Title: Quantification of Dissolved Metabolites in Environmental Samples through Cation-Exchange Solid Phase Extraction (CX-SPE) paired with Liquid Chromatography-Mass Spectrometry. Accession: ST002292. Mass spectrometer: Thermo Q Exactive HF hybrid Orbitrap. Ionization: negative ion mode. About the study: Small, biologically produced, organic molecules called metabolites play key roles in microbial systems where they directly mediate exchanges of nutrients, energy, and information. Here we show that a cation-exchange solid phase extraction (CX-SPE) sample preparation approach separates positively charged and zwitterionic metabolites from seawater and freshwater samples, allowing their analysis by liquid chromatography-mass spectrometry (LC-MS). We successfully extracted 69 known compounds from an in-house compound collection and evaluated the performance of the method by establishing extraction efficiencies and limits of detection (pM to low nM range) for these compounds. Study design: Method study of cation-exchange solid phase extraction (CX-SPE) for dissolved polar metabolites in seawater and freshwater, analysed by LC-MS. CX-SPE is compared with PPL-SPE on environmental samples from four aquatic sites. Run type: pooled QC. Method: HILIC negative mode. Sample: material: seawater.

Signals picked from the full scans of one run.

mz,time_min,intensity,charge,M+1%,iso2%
172.062,2.00,2.3e5,-,-,-
173.083,2.00,2.3e5,-,-,-
144.045,2.00,2.2e5,-,-,-
108.019,2.00,2.1e5,-,-,-
93.008,2.00,2.1e5,-,-,-
198.078,2.00,2.0e5,-,-,-
121.040,2.00,1.9e5,-,-,-
97.040,2.00,1.9e5,-,-,-
162.078,2.00,1.9e5,-,-,-
116.024,2.00,1.9e5,-,-,-
202.073,2.00,1.8e5,-,-,-
160.062,2.00,1.7e5,-,-,-
89.013,2.00,1.7e5,-,-,-
184.062,2.00,1.7e5,-,-,-
183.067,2.00,1.7e5,-,-,-
67.029,2.00,1.6e5,-,-,-
133.040,2.00,1.6e5,-,-,-
158.046,2.00,1.6e5,-,-,-
200.094,2.00,1.6e5,-,-,-
161.046,2.00,1.6e5,-,-,-
104.024,2.00,1.6e5,-,-,-
119.061,2.00,1.5e5,-,-,-
174.078,2.00,1.4e5,-,-,-
210.078,2.00,1.4e5,-,-,-
69.008,2.00,1.4e5,-,-,-
160.051,2.00,1.4e5,-,-,-
156.056,2.00,1.3e5,-,-,-
225.089,2.00,1.2e5,-,-,-
228.089,2.00,1.2e5,-,-,-
94.040,2.00,1.1e5,-,-,-
146.035,2.00,1.1e5,-,-,-
188.094,2.00,1.1e5,-,-,-
155.035,2.00,1.0e5,-,-,-
142.040,2.00,9.9e4,-,-,-
174.067,2.00,9.7e4,-,-,-
158.072,2.00,8.9e4,-,-,-
199.073,2.00,7.9e4,-,-,-
201.089,2.00,7.6e4,-,-,-
151.062,2.00,7.6e4,-,-,-
230.105,2.00,7.6e4,-,-,-
176.057,2.00,7.0e4,-,-,-
149.083,2.00,6.9e4,-,-,-
176.082,2.00,6.6e4,-,-,-
146.046,2.00,6.5e4,-,-,-
187.073,2.00,6.3e4,-,-,-
151.051,2.00,6.2e4,-,-,-
170.047,2.00,6.1e4,-,-,-
137.071,2.00,5.9e4,-,-,-
229.085,2.00,5.7e4,-,-,-
252.100,2.00,5.6e4,-,-,-
83.043,2.00,5.3e4,-,-,-
205.073,2.00,5.1e4,-,-,-
93.045,2.00,5.1e4,-,-,-
125.071,2.00,4.6e4,-,-,-
242.105,2.00,4.3e4,-,-,-
218.105,2.00,4.3e4,-,-,-
178.073,2.00,4.3e4,-,-,-
129.045,2.00,4.1e4,-,-,-
178.062,2.00,3.6e4,-,-,-
227.202,2.02,2.5e5,-,-,-
61.116,2.02,2.2e5,-,-,-
149.046,2.02,1.7e5,-,-,-
193.050,2.02,1.6e5,-,-,-
237.077,2.02,1.3e5,-,-,-
74.024,2.02,1.1e5,-,-,-
76.987,2.02,1.0e5,-,-,-
164.082,2.02,1.0e5,-,-,-
79.029,2.02,1.0e5,-,-,-
196.064,2.02,8.5e4,-,-,-
204.089,2.02,7.7e4,-,-,-
98.035,2.02,7.6e4,-,-,-
117.045,2.02,7.3e4,-,-,-
76.003,2.02,7.3e4,-,-,-
172.070,2.02,6.1e4,-,-,-
199.737,2.02,5.6e4,-,-,-
111.936,2.02,3.8e4,-,-,-
195.067,2.02,3.7e4,-,-,-
138.940,2.02,3.6e4,-,-,-
269.249,2.02,3.6e4,-,-,-
410.096,2.03,2.6e5,-,-,-
155.988,2.03,1.9e5,-,-,-
270.027,2.03,1.7e5,-,-,-
421.004,2.03,1.3e5,-,-,-
229.018,2.03,1.1e5,-,-,-
388.051,2.03,9.7e4,-,-,-
306.086,2.03,9.3e4,-,-,-
109.941,2.03,9.3e4,-,-,-
200.938,2.03,8.4e4,-,-,-
283.985,2.03,7.1e4,-,-,-
61.027,2.03,7.0e4,-,-,-
169.834,2.03,6.9e4,-,-,-
198.281,2.03,6.6e4,-,-,-
239.113,2.03,5.8e4,-,-,-
306.076,2.03,5.6e4,-,-,-
167.836,2.03,4.9e4,-,-,-
150.049,2.03,4.6e4,-,-,-
82.960,2.03,4.3e4,-,-,-
61.017,2.05,2.4e5,-,-,-
154.087,2.05,1.5e5,-,-,-
168.030,2.05,1.3e5,-,-,-
206.163,2.05,9.9e4,-,-,-
372.973,2.05,7.9e4,-,-,-
260.982,2.05,7.6e4,-,-,-
451.330,2.05,6.6e4,-,-,-
326.188,2.05,4.5e4,-,-,-
180.033,2.06,2.4e5,-,-,-
112.039,2.06,7.3e4,-,-,-
339.905,2.06,5.1e4,-,-,-
200.057,2.06,5.1e4,-,-,-
250.145,2.06,5.1e4,-,-,-
160.076,2.06,4.8e4,-,-,-
241.997,2.08,7.4e4,-,-,-
108.021,2.09,2.3e5,-,-,-
215.997,2.09,1.7e5,-,-,-
179.057,2.09,8.5e4,-,-,-
172.991,2.09,8.1e4,-,-,-
421.170,2.09,6.0e4,-,-,-
211.007,2.09,5.0e4,-,-,-
111.008,2.09,4.7e4,-,-,-
141.055,2.09,4.4e4,-,-,-
171.012,2.11,1.3e5,-,-,-
150.001,2.11,5.1e4,-,-,-
193.073,2.11,3.6e4,-,-,-
124.001,2.11,3.4e4,-,-,-
239.002,2.12,1.9e5,-,-,-
226.010,2.12,1.7e5,-,-,-
181.025,2.12,5.9e4,-,-,-
304.066,2.12,5.5e4,-,-,-
84.027,2.12,4.6e4,-,-,-
195.082,2.12,4.5e4,-,-,-
386.183,2.12,3.7e4,-,-,-
131.070,2.14,1.2e5,-,-,-
133.065,2.14,9.7e4,-,-,-
214.145,2.14,8.8e4,-,-,-
147.019,2.14,5.4e4,-,-,-
181.086,2.14,4.8e4,-,-,-
487.307,2.14,4.6e4,-,-,-
135.062,2.14,4.2e4,-,-,-
325.156,2.14,3.3e4,-,-,-
185.990,2.15,1.4e5,-,-,-
196.007,2.15,1.1e5,-,-,-
119.034,2.15,6.9e4,-,-,-
235.061,2.15,5.4e4,-,-,-
396.080,2.15,4.9e4,-,-,-
78.918,2.15,4.3e4,-,-,-
151.039,2.17,1.4e5,-,-,-
110.024,2.17,1.2e5,-,-,-
269.970,2.17,4.4e4,-,-,-
152.098,2.17,4.1e4,-,-,-
336.401,2.17,3.6e4,-,-,-
61.017,2.19,2.3e5,-,-,-
161.082,2.19,2.3e5,-,-,-
162.982,2.19,3.4e4,-,-,-
213.023,2.20,2.5e5,-,-,-
147.011,2.20,2.0e5,-,-,-
167.997,2.20,1.3e5,-,-,-
174.108,2.20,8.8e4,-,-,-
227.195,2.20,4.7e4,-,-,-
120.045,2.20,4.4e4,-,-,-
149.024,2.22,2.3e5,-,-,-
148.952,2.22,2.0e5,-,-,-
167.053,2.22,1.3e5,-,-,-
100.960,2.22,1.0e5,-,-,-
180.103,2.22,4.8e4,-,-,-
221.154,2.22,4.8e4,-,-,-
275.093,2.22,4.6e4,-,-,-
115.014,2.22,3.5e4,-,-,-
74.990,2.23,1.2e5,-,-,-
229.051,2.23,1.1e5,-,-,-
224.093,2.23,1.0e5,-,-,-
152.071,2.23,6.7e4,-,-,-
174.970,2.23,6.3e4,-,-,-
269.104,2.23,6.1e4,-,-,-
126.030,2.23,5.8e4,-,-,-
93.017,2.23,4.6e4,-,-,-
100.003,2.23,4.6e4,-,-,-
229.084,2.23,3.4e4,-,-,-
256.029,2.25,1.7e5,-,-,-
224.013,2.25,1.6e5,-,-,-
127.076,2.25,9.9e4,-,-,-
204.017,2.25,8.3e4,-,-,-
220.062,2.25,7.8e4,-,-,-
211.062,2.25,5.6e4,-,-,-
217.072,2.25,4.7e4,-,-,-
61.005,2.25,4.5e4,-,-,-
176.094,2.25,3.9e4,-,-,-
215.056,2.25,3.6e4,-,-,-
126.904,2.26,2.2e5,-,-,-
187.061,2.26,1.9e5,-,-,-
187.097,2.26,1.7e5,-,-,-
139.092,2.26,1.2e5,-,-,-
97.065,2.26,1.1e5,-,-,-
127.039,2.26,1.0e5,-,-,-
150.055,2.26,1.0e5,-,-,-
192.066,2.26,9.6e4,-,-,-
123.044,2.26,9.0e4,-,-,-
201.113,2.26,8.7e4,-,-,-
158.082,2.26,8.7e4,-,-,-
113.060,2.26,8.2e4,-,-,-
215.093,2.26,7.3e4,-,-,-
